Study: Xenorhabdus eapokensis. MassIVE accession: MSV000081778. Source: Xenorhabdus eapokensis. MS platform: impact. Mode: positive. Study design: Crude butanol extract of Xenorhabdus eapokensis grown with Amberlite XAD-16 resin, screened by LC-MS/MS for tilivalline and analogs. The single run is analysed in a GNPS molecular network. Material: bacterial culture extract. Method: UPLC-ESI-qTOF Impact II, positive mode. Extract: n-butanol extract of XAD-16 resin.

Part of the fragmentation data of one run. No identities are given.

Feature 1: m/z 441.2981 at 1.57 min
441.296 100
249.061 40
90.976 21
315.158 12
158.963 10
236.032 10
250.063 6
226.953 5
234.052 2
95.060 2
260.160 2
275.126 2
254.085 2
103.133 1
296.056 1
210.053 1
147.076 1
173.016 1
186.085 1
267.068 1
132.010 1
287.039 1

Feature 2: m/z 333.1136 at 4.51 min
136.062 100
143.117 16
97.029 13
147.076 11
244.130 11
148.061 11
86.097 10
110.070 10
204.124 9
119.034 8
84.044 8
137.063 7
130.049 6
227.102 6
233.128 5
215.081 4
217.097 4
174.053 3
124.114 3
120.080 3
171.115 3
91.055 3

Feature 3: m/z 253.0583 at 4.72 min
163.050 100
164.053 15
136.040 11
120.043 7
87.044 7
146.023 5
120.079 5
105.070 5
80.049 5
108.044 3
91.054 3
132.080 3
137.044 2
249.087 2
110.072 2

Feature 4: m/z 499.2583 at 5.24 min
314.171 100
217.118 60
474.208 25
328.680 19
315.173 17
490.252 15
391.203 10
475.208 9
363.176 9
342.677 8
272.139 7
346.149 7
296.160 7
329.181 7
218.122 6
446.216 5
199.108 5
343.176 5
86.096 5
213.123 4
453.202 4
379.150 4

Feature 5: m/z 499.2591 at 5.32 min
314.171 100
217.119 45
474.208 35
328.679 18
315.174 18
490.253 14
86.096 12
346.148 12
296.161 10
342.676 9
391.204 9
475.214 8
329.180 7
490.756 7
272.137 7
363.176 7
218.120 6
446.213 5
343.177 5
499.264 4
453.200 3
266.124 3

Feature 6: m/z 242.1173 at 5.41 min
120.081 100
154.073 99
98.059 24
103.054 18
168.080 16
240.137 16
153.065 16
172.112 14
184.112 14
91.054 12
155.076 11
125.071 9
217.132 9
110.071 9
222.129 8
105.070 7
130.064 7
239.177 6
121.082 6
77.040 5
169.088 5
126.078 5

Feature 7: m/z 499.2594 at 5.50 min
314.171 100
217.118 49
474.208 29
328.679 20
315.173 16
490.253 13
296.159 11
86.096 9
342.676 8
391.203 8
346.151 7
475.211 7
490.753 7
329.181 6
272.136 6
446.212 6
363.178 5
499.259 5
391.703 5
218.122 4
453.198 4
199.107 4

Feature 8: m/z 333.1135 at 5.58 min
136.062 100
148.062 16
97.028 10
119.035 7
204.125 7
217.097 7
137.063 6
86.097 5
200.071 4
199.123 4
84.081 4
273.121 4
130.065 4
120.080 4
105.070 3
110.071 3
186.111 2
189.065 2

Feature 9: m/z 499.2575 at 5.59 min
314.171 100
217.118 51
474.209 31
328.679 20
490.253 16
315.173 14
497.255 9
296.159 8
391.203 8
363.177 8
272.138 8
475.214 7
490.759 7
346.150 7
342.675 7
86.096 7
391.705 6
329.180 6
499.258 5
218.121 5
446.216 5
316.174 4

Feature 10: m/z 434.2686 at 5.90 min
244.129 100
263.139 61
147.076 25
428.286 14
245.132 13
129.102 13
229.154 12
264.142 10
216.135 9
84.081 8
227.102 7
315.202 6
369.249 5
169.133 5
353.217 4
143.117 3
115.087 3
297.192 3
86.096 3
136.076 3
213.124 3
338.144 3

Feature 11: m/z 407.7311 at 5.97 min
244.129 100
147.076 33
227.103 22
291.170 19
321.181 19
339.190 16
216.123 13
311.196 13
263.173 12
357.202 12
245.132 11
329.206 10
389.720 10
130.050 9
230.138 8
293.186 7
169.134 7
180.102 6
390.222 5
388.222 5
115.087 5
398.726 4

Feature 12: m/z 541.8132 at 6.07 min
244.129 100
245.130 22
147.076 18
541.819 11
297.120 11
400.711 11
86.097 8
376.703 6
330.165 6
427.255 6
497.229 6
216.096 5
409.716 5
418.204 5
246.131 5
211.144 4
440.247 4
130.049 4
343.199 4
89.060 3
418.712 3
302.148 3
